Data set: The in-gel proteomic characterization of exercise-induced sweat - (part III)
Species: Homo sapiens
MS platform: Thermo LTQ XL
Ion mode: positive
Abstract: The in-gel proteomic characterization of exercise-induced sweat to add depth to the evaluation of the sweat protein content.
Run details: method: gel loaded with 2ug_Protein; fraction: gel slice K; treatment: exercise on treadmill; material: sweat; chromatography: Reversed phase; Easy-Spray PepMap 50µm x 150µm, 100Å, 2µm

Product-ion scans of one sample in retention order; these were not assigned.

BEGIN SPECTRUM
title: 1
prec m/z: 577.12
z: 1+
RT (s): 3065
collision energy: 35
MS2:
"205.09","82"
"221.14","458"
"267.10","119"
"280.99","411"
"355.13","691"
"414.98","246"
"426.33","87"
"462.96","397"
"482.37","94"
"483.06","169"
"489.10","227"
"513.16","127"
"514.27","115"
"517.12","253"
"518.04","169"
"519.47","118"
"531.02","345"
"532.30","98"
"533.18","71"
"534.57","140"
"535.78","201"
"539.04","71"
"541.18","283"
"556.23","87"
"557.18","179"
"558.41","501"
"559.26","999"
"576.82","86"
END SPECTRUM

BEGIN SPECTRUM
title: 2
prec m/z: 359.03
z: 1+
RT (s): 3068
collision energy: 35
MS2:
"171.00","12"
"264.81","17"
"268.04","41"
"269.19","154"
"270.17","236"
"271.05","80"
"282.59","14"
"285.43","22"
"287.12","29"
"287.96","36"
"299.13","21"
"300.01","26"
"303.06","12"
"312.35","17"
"313.15","33"
"314.72","26"
"318.01","34"
"322.93","18"
"326.90","115"
"331.35","22"
"339.40","15"
"340.18","71"
"341.04","999"
"342.15","16"
"342.98","54"
"344.55","14"
"357.00","16"
"358.68","57"
END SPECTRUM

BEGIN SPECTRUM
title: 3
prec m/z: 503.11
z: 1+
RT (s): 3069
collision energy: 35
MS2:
"221.06","85"
"265.05","34"
"281.16","999"
"298.22","44"
"298.85","42"
"327.13","20"
"341.02","131"
"366.86","29"
"375.22","11"
"388.66","19"
"389.32","31"
"409.09","12"
"415.19","264"
"423.07","10"
"428.26","11"
"443.02","11"
"449.08","10"
"458.45","19"
"461.79","21"
"466.99","26"
"479.27","11"
"482.90","36"
"484.20","91"
"485.07","132"
"502.92","12"
END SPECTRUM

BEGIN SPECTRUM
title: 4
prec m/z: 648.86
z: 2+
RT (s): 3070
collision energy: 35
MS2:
"354.23","106"
"492.40","93"
"513.27","737"
"534.16","232"
"535.22","166"
"541.19","74"
"549.03","96"
"565.23","85"
"585.07","116"
"589.00","439"
"589.96","168"
"601.89","138"
"603.32","98"
"604.24","103"
"606.39","100"
"612.25","172"
"613.17","84"
"621.83","74"
"628.12","253"
"628.86","389"
"630.16","999"
"631.09","327"
"631.80","143"
"640.11","107"
"766.59","167"
"784.42","87"
"925.77","156"
"982.78","199"
END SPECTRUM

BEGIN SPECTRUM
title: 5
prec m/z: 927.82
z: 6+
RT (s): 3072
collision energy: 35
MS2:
"758.72","999"
"780.45","501"
"813.26","427"
"834.91","461"
"845.58","456"
"866.33","364"
"896.79","978"
"897.59","876"
"900.72","382"
"904.12","905"
"909.09","779"
"909.96","764"
"911.59","916"
"913.42","701"
"958.11","451"
"973.54","964"
"994.56","785"
"996.66","407"
"1015.83","466"
"1065.37","392"
"1098.20","394"
"1100.72","495"
"1110.70","948"
"1129.49","376"
"1144.82","566"
"1158.25","617"
"1193.55","604"
"1194.24","391"
END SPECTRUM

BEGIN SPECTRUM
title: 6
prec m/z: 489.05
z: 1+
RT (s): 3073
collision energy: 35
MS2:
"326.86","21"
"343.31","15"
"353.19","11"
"355.09","12"
"374.37","22"
"375.11","54"
"395.17","38"
"401.10","999"
"417.92","65"
"418.99","29"
"429.06","26"
"430.16","26"
"432.74","23"
"434.95","11"
"444.39","11"
"445.05","31"
"446.24","24"
"447.81","24"
"451.05","12"
"452.13","14"
"453.07","28"
"459.02","15"
"461.38","24"
"466.95","14"
"470.33","123"
"471.17","257"
"472.28","14"
"473.35","18"
END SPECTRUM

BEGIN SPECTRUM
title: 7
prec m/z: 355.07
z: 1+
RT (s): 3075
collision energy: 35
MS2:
"267.04","999"
"268.92","19"
"284.85","188"
"337.04","34"
"339.22","39"
END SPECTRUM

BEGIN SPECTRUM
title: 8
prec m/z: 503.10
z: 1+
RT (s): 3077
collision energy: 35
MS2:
"221.08","67"
"265.06","16"
"281.12","999"
"282.61","13"
"297.82","12"
"298.83","60"
"341.03","83"
"367.01","15"
"389.08","15"
"398.82","12"
"406.97","21"
"409.12","30"
"415.10","289"
"430.25","15"
"443.08","19"
"443.99","30"
"445.35","14"
"456.83","16"
"458.35","12"
"459.37","15"
"462.06","14"
"465.05","16"
"466.07","20"
"467.05","20"
"482.85","38"
"484.00","45"
"485.05","184"
"503.12","30"
END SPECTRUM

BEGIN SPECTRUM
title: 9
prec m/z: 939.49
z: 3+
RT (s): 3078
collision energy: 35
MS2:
"585.44","365"
"636.36","373"
"669.56","634"
"677.24","314"
"747.69","337"
"765.44","710"
"893.89","709"
"894.66","299"
"961.84","406"
"1006.91","303"
"1069.70","481"
"1074.21","318"
"1075.00","537"
"1090.82","448"
"1092.29","426"
"1135.96","317"
"1168.70","603"
"1169.66","372"
"1171.86","559"
"1236.72","999"
"1238.90","362"
"1281.81","430"
"1282.82","381"
"1347.98","418"
"1352.71","358"
"1353.57","323"
"1452.06","688"
"1465.04","287"
END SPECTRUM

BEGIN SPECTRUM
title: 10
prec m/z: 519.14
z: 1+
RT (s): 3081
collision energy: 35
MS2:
"281.12","653"
"298.86","71"
"383.11","149"
"389.38","84"
"391.21","78"
"404.36","175"
"405.31","334"
"415.04","84"
"424.10","140"
"425.09","302"
"429.48","70"
"439.30","103"
"442.82","104"
"459.11","143"
"460.18","185"
"465.10","128"
"474.12","106"
"475.19","235"
"477.13","90"
"478.04","346"
"487.91","90"
"490.99","79"
"495.09","153"
"499.02","140"
"500.36","636"
"501.13","999"
"502.24","181"
"503.14","450"
END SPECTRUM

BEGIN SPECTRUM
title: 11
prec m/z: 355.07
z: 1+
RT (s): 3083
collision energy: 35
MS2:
"267.01","999"
"269.19","16"
"284.48","30"
"285.09","150"
"336.48","12"
"337.23","26"
"339.15","57"
END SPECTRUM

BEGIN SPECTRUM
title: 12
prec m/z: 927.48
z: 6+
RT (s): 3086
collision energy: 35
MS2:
"758.51","340"
"759.40","491"
"791.14","347"
"813.22","900"
"847.27","407"
"858.34","430"
"867.01","422"
"868.53","467"
"875.18","543"
"882.52","639"
"887.90","358"
"889.72","434"
"891.14","585"
"907.30","737"
"908.15","518"
"909.13","999"
"910.25","713"
"940.60","608"
"958.01","749"
"966.65","424"
"968.95","560"
"1090.59","349"
"1129.55","468"
"1155.54","633"
"1182.38","481"
"1196.07","348"
"1201.02","430"
"1201.67","508"
END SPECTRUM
